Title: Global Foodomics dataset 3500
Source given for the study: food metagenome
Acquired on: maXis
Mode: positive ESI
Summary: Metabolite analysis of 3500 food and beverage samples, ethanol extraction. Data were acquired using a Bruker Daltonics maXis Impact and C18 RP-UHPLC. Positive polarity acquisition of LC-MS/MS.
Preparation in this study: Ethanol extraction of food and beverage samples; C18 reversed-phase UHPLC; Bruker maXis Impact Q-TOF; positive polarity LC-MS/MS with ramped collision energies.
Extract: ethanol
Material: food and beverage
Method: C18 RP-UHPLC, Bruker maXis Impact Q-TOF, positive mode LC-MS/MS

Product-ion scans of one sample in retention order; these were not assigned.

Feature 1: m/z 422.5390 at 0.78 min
112.9918/17
131.0020/100
139.0400/12
149.0127/94
164.9837/19
167.0223/66
221.0307/11
239.0178/14
247.9316/11
393.9705/15
413.9677/11

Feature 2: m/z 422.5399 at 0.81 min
112.9912/11
131.0019/50
149.0125/100
164.9846/9
167.0234/48
205.0697/20
243.0465/53
255.0144/9
321.1052/8
393.9738/24

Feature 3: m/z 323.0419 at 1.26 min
85.0285/5
116.9635/13
132.9594/5
134.9747/12
146.9732/10
148.9891/31
159.0090/7
162.9693/5
162.9858/5
164.9846/100
165.9852/7
176.9841/6
177.0183/10
205.0156/14
206.9949/10
231.0305/10
246.9843/5
261.0426/15

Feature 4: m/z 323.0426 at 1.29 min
116.9632/11
134.9714/8
146.9754/11
148.9898/37
150.9670/8
159.0086/5
162.9866/8
164.9840/100
165.9877/5
174.9804/4
177.0181/11
187.0037/7
205.0159/18
206.9944/14
231.0316/5
233.0469/4
261.0429/19
263.0249/4

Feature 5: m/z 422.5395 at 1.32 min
98.9758/16
131.0005/98
134.9960/14
149.0124/100
167.0220/61
261.0330/14
393.9717/23

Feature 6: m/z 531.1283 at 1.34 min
130.0510/6
145.0605/100
146.0662/5
179.0172/8
192.9936/6
195.0114/47
196.0177/4
197.0053/3
207.0115/9
208.0436/5
236.0386/11
237.0206/3
264.0324/47
265.0350/9
266.0321/5
321.0555/4
322.0382/5

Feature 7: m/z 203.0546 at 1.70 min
84.0158/20
93.0211/27
99.0199/6
108.0156/13
110.9744/15
112.0301/10
112.9892/8
117.0213/15
121.0334/12
123.0432/100
131.0009/23
133.0171/8
136.0273/25
137.0600/7
146.9977/7
149.0094/11
167.0228/17
197.0119/8

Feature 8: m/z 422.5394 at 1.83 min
98.9753/10
112.9913/10
131.0017/98
149.0123/83
167.0231/45
185.0121/15
203.0259/39
221.0324/100
222.0380/13
239.0457/29
277.0219/9
277.0585/71
295.0640/14
331.0633/12
331.9513/12
393.9671/10

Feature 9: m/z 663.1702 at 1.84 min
130.0485/4
145.0605/5
154.0497/6
195.0121/6
223.0711/26
224.0754/4
255.0454/4
259.0917/6
322.0403/3
417.0745/9
540.0094/4
609.1441/10
610.1424/3
621.9369/3
622.0288/100
623.0302/5

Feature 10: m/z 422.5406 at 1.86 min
98.9756/10
131.0013/73
149.0118/100
151.0389/11
167.0225/69
174.9924/18
185.0150/23
203.0227/44
221.0311/84
223.0085/10
239.0184/11
239.0433/33
249.0717/29
277.0593/58
295.0593/17
349.0780/12
413.9818/14

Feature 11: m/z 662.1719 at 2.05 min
145.0605/100
146.0641/7
194.0260/3
195.0108/11
199.0711/6
211.0715/15
236.0364/5
264.0327/22
265.0350/4
274.1021/7
339.0639/4
393.0753/7
468.1090/5
531.1273/4
585.1398/12
622.0293/8
660.1703/23

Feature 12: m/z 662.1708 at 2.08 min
130.0495/3
145.0606/100
146.0639/6
194.0268/3
195.0108/11
199.0713/8
211.0712/14
236.0367/6
264.0331/23
274.1037/8
339.0641/3
393.0760/8
468.1092/5
531.1264/4
585.1365/10
622.0302/6
660.1708/21

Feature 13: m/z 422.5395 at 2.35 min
98.9749/11
123.0429/19
124.0864/18
131.0018/81
149.0121/100
165.0179/23
165.0545/13
167.0230/62
185.0134/11
204.0444/11
207.0669/11
221.0340/16
277.0615/27
279.0931/14
322.1390/15
331.9575/12
361.1881/14
413.9782/13

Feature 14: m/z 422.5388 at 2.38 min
91.0558/26
100.0225/14
100.9895/15
109.0287/12
131.0011/100
149.0124/90
165.0189/53
165.0560/19
167.0222/69
203.0264/16
204.0412/15
307.0908/15
363.1157/12
373.9675/12
393.9687/14
415.9711/13

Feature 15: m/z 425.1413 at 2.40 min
116.9849/12
123.0425/9
125.9922/12
131.0022/69
149.0128/100
167.0230/28
179.1083/13
221.0317/19
279.0897/9
287.9479/11
289.9461/10
305.0687/11
393.9709/16
425.1435/66

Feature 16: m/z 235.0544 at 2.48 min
91.0541/36
116.9635/7
119.0482/53
120.0524/8
124.9914/15
131.0012/34
134.9733/5
142.9996/12
146.9767/6
147.0436/100
148.0459/9
149.0116/22
152.9835/6
161.0130/8
164.9837/16
167.0220/18
169.0159/7
189.0110/5

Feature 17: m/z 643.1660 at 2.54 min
123.0429/37
201.0553/31
203.0334/71
227.0341/78
233.0450/20
239.0345/47
245.0420/20
257.0450/26
281.0433/100
282.0501/12
299.0562/42
300.0590/12
311.0548/18
391.0809/20
409.0936/14
415.0851/11
433.0899/27
451.1029/27

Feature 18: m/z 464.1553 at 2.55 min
123.0433/19
165.0554/100
166.0572/12
195.0675/9
219.0192/5
252.0613/5
262.1304/6
317.1019/43
318.1040/18

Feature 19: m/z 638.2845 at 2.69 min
85.0283/6
122.0267/13
129.0542/3
147.0436/5
153.0907/5
173.1318/4
191.1427/50
192.1465/8
209.1535/100
210.1569/10
223.1143/7
241.1254/11
268.0842/3
299.0567/6
330.1730/16
331.1782/3
492.2243/7

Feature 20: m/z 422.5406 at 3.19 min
98.9754/22
112.9962/13
131.0004/94
149.0123/100
158.0598/39
159.0664/17
167.0225/51
174.0504/19
202.1044/17
204.0461/21
373.9630/21

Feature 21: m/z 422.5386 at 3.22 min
123.0446/36
124.0472/17
131.0009/62
136.0760/31
149.0122/100
167.0221/78
287.0510/17
349.0613/24

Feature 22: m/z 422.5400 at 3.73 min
112.9912/19
131.0025/100
149.0118/96
167.0238/86
221.0348/27
257.1804/13
275.0801/31
277.0540/13
331.1077/13
415.9693/11

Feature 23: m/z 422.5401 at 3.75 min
119.0003/9
131.0015/100
132.0008/10
136.0755/9
149.0135/72
167.0216/91
202.1061/20
213.0815/9
257.1841/17
275.0818/32
277.0589/9
377.0110/8
393.9664/13
413.9642/11
415.9703/14

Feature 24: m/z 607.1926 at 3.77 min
123.0433/12
139.0377/4
147.0441/5
153.0558/8
156.0802/6
165.0542/100
166.0578/13
170.0970/26
207.0639/6
214.0851/7
229.1339/5
245.0947/3
255.1132/5
273.1220/33
274.1266/9
299.0963/10
317.1036/73
318.1060/14

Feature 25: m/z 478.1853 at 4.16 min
123.0434/15
147.0430/4
165.0542/100
166.0579/11
170.0963/4
177.0527/3
188.1056/11
189.1078/4
195.0632/4
207.0652/5
317.1023/37
318.1044/7

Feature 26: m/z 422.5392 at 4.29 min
98.9750/6
112.9910/15
131.0006/98
133.0608/16
149.0112/100
150.0159/8
167.0222/43
221.0381/10
277.0591/9
289.9470/7
393.9712/6
415.9756/6

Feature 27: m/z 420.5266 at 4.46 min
98.9749/7
116.9861/8
131.0010/73
149.0118/100
167.0229/67
221.0361/9
276.9879/8
277.0580/9
289.9418/10
307.9911/7
331.9572/13
333.9508/9
377.0144/7
393.9678/11

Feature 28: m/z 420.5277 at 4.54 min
98.9750/14
100.9911/9
112.9910/17
116.9853/8
119.0033/8
119.0513/8
131.0015/100
135.0037/9
149.0122/94
167.0227/46
185.0274/9
247.9306/8
415.9739/17

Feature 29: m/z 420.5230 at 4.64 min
56.9669/8
98.9730/7
100.9898/17
112.9906/8
116.9878/9
131.0000/71
149.0119/100
167.0224/60
185.0223/9
311.9456/8
318.0022/7
331.9512/9
353.9568/8
377.0191/8
393.9743/16
413.9749/8

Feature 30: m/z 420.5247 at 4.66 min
58.9622/7
98.9760/11
100.9901/7
112.9908/14
131.0006/66
132.0069/6
149.0117/100
153.0061/10
167.0220/48
185.0299/7
239.0407/8
331.9518/15
349.9644/7
393.9703/10
413.9750/15
415.9669/11
